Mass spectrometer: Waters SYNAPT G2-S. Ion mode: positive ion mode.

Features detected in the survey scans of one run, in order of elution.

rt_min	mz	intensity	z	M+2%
12.21	399.360	5.8e2	-	-
12.21	937.569	5.3e2	-	-
12.21	1065.340	4.9e2	-	-
12.21	372.347	4.5e2	-	-
12.21	381.252	3.4e2	-	-
12.21	351.099	3.4e2	-	-
12.21	479.273	3.1e2	-	-
12.21	267.268	2.5e2	-	-
12.21	421.338	5.1e2	-	-
12.21	408.338	3.3e2	-	-
12.21	788.527	2.4e2	-	-
12.21	532.383	2.3e2	-	-
12.21	1044.362	2.3e2	-	-
12.22	656.575	5.6e2	-	-
12.22	812.534	4.3e2	-	-
12.22	354.286	3.2e2	-	-
12.22	151.038	3.2e2	-	-
12.22	928.530	2.6e2	-	-
12.23	301.141	3.8e2	-	-
12.23	568.337	2.7e2	-	-
12.23	417.333	5.7e2	-	-
12.23	600.465	5.5e2	-	-
12.23	453.282	5.4e2	-	-
12.23	533.345	4.1e2	-	-
12.23	925.706	2.6e2	-	-
12.23	575.503	2.5e2	-	-
12.23	496.415	2.2e2	-	-
12.24	557.444	4.2e2	-	-
12.24	377.327	4.1e2	-	-
12.24	345.245	3.5e2	-	-
12.24	593.333	2.5e2	-	-
12.24	467.373	2.4e2	-	-
12.25	937.582	5.4e2	-	-
12.25	927.727	4.2e2	1	-
12.25	840.561	3.6e2	-	-
12.25	595.315	3.3e2	-	-
12.25	632.561	3.2e2	-	-
12.25	452.396	3.0e2	-	-
12.25	457.306	2.9e2	-	-
12.25	770.127	2.9e2	-	-
12.26	625.305	5.3e2	-	-
12.26	566.731	3.3e2	-	-
12.26	523.294	3.1e2	-	-
12.26	414.293	2.5e2	-	-
12.26	592.541	2.2e2	-	-
12.26	789.545	2.2e2	-	-
12.26	412.305	5.3e2	-	-
12.26	457.320	3.6e2	-	-
12.26	399.306	3.1e2	-	-
12.26	282.280	2.6e2	-	-
12.26	121.029	2.6e2	-	-
12.26	199.182	2.4e2	-	-
12.26	622.336	4.0e2	-	-
12.26	567.338	3.8e2	-	-
12.26	938.575	3.6e2	-	-
12.26	551.292	3.3e2	-	-
12.26	91.055	3.2e2	-	-
12.26	1080.304	2.9e2	-	-
12.26	605.327	2.7e2	-	-
12.27	653.553	4.8e2	-	-
12.27	493.389	3.3e2	-	-
12.27	459.309	2.8e2	-	-
12.27	927.737	2.3e2	1	-
12.27	771.605	4.2e2	1	-
12.27	313.273	3.7e2	-	-
12.27	885.545	3.7e2	-	-
12.27	568.331	3.5e2	-	-
12.27	430.323	3.3e2	-	-
12.27	194.118	2.8e2	-	-
12.27	576.571	2.3e2	-	-
12.28	437.315	4.3e2	-	-
12.28	281.247	4.1e2	-	-
12.28	495.392	2.6e2	-	-
12.28	512.695	2.3e2	-	-
12.28	685.514	2.3e2	-	-
12.28	385.178	4.3e2	-	-
12.28	417.338	4.3e2	-	-
12.28	496.421	3.8e2	-	-
12.28	285.242	3.5e2	-	-
12.28	403.319	2.7e2	-	-
12.28	927.526	3.2e2	-	-
12.28	1078.347	2.4e2	-	-
12.29	812.547	5.5e2	-	-
12.29	766.659	4.8e2	-	-
12.29	329.314	4.1e2	-	-
12.29	366.281	3.2e2	-	-
12.29	599.501	2.2e2	-	-
12.29	604.330	4.2e2	-	-
12.29	379.306	3.3e2	-	-
12.29	619.312	5.4e2	-	-
12.29	849.521	5.3e2	-	-
12.29	381.251	4.8e2	-	-
12.29	604.323	3.5e2	-	-
12.29	551.348	3.1e2	-	-
12.29	886.545	3.0e2	-	-
12.29	715.538	2.7e2	-	-
12.29	445.288	2.3e2	-	-
12.30	593.341	3.9e2	-	-
12.30	591.261	3.2e2	-	-
12.30	255.232	2.6e2	-	-
12.30	1036.369	2.5e2	-	-
12.30	366.137	2.3e2	-	-
12.30	627.324	2.2e2	-	-
12.31	429.314	5.0e2	-	-
12.31	495.386	2.6e2	-	-
12.31	151.096	2.5e2	-	-
12.31	1058.316	4.2e2	-	-
12.31	514.374	4.0e2	-	-
12.31	285.334	3.3e2	-	-
12.31	183.195	3.0e2	-	-
12.31	716.439	2.4e2	-	-
12.31	864.575	2.2e2	-	-
12.32	769.122	5.7e2	-	-
12.32	813.547	4.5e2	-	-
12.32	812.536	3.4e2	-	-
12.32	457.302	2.5e2	-	-
12.32	236.167	2.5e2	-	-
12.32	936.554	3.9e2	-	-
12.32	557.447	3.7e2	-	-
12.32	417.333	3.3e2	-	-
12.32	383.281	2.9e2	-	-
12.32	351.101	2.5e2	-	-
12.32	790.662	2.5e2	-	-
12.32	628.608	2.3e2	-	-
12.32	474.350	2.3e2	-	-
12.32	760.467	4.5e2	-	-
12.32	325.213	3.9e2	-	-
12.32	805.490	3.6e2	-	-
12.32	159.059	3.3e2	-	-
12.32	444.335	3.2e2	-	-
12.32	150.026	2.8e2	-	-
12.32	909.544	2.7e2	-	-
12.32	496.424	2.4e2	-	-
12.33	688.518	4.0e2	-	-
12.33	621.325	4.0e2	-	-
12.33	414.298	2.4e2	-	-
12.33	183.114	2.2e2	-	-
12.36	909.708	2.2e2	-	-
12.37	927.721	4.5e2	-	-
12.37	91.055	3.9e2	-	-
12.37	421.351	3.4e2	-	-
12.37	577.302	3.0e2	-	-
12.37	272.259	5.8e2	-	-
12.37	283.265	4.9e2	-	-
12.37	929.733	4.4e2	-	-
12.37	849.512	3.6e2	-	-
12.37	577.308	2.9e2	-	-
12.37	423.305	2.6e2	-	-
12.38	468.393	4.9e2	-	-
12.38	399.325	3.4e2	-	-
12.38	401.318	3.3e2	-	-
12.38	556.448	3.3e2	-	-
12.38	653.556	3.2e2	-	-
12.38	927.540	3.1e2	-	-
12.38	103.076	2.7e2	-	-
12.38	421.343	4.4e2	-	-
12.38	651.533	3.5e2	-	-
12.38	526.311	3.3e2	-	-
12.38	643.553	3.2e2	-	-
12.38	746.530	2.6e2	-	-
12.38	540.446	2.4e2	-	-
12.38	607.354	2.3e2	-	-
12.38	453.279	5.1e2	-	-
12.38	579.533	4.7e2	-	-
12.38	715.525	3.8e2	-	-
12.38	716.526	3.0e2	-	-
12.38	688.157	3.0e2	-	-
12.38	764.637	2.8e2	-	-
12.39	336.128	5.4e2	-	-
12.39	658.473	5.3e2	-	-
12.39	329.254	4.4e2	-	-
12.39	604.600	3.2e2	-	-
12.40	59.061	3.5e2	-	-
12.40	272.262	2.2e2	-	-
12.40	760.459	4.4e2	-	-
12.40	927.701	4.0e2	-	-
12.40	304.300	3.7e2	-	-
12.40	488.360	3.4e2	-	-
12.40	459.308	2.9e2	-	-
12.40	909.710	2.7e2	-	-
12.40	889.576	2.7e2	-	-
12.40	791.560	4.6e2	-	-
12.40	327.232	2.9e2	-	-
12.40	841.569	2.9e2	-	-
12.40	643.561	2.6e2	-	-
12.40	654.555	2.5e2	-	-
12.40	360.362	2.5e2	-	-
12.41	611.353	5.2e2	-	-
12.41	930.742	4.5e2	-	-
12.41	482.404	3.0e2	-	-
12.41	943.708	4.4e2	1	-
12.41	371.326	4.3e2	-	-
12.41	343.297	4.1e2	-	-
12.41	928.718	4.0e2	-	-
12.41	738.620	3.3e2	-	-
12.42	170.129	4.5e2	-	-
12.42	702.497	4.1e2	-	-
12.42	913.566	2.2e2	-	-
12.43	589.480	2.3e2	-	-
12.43	339.289	2.3e2	-	-
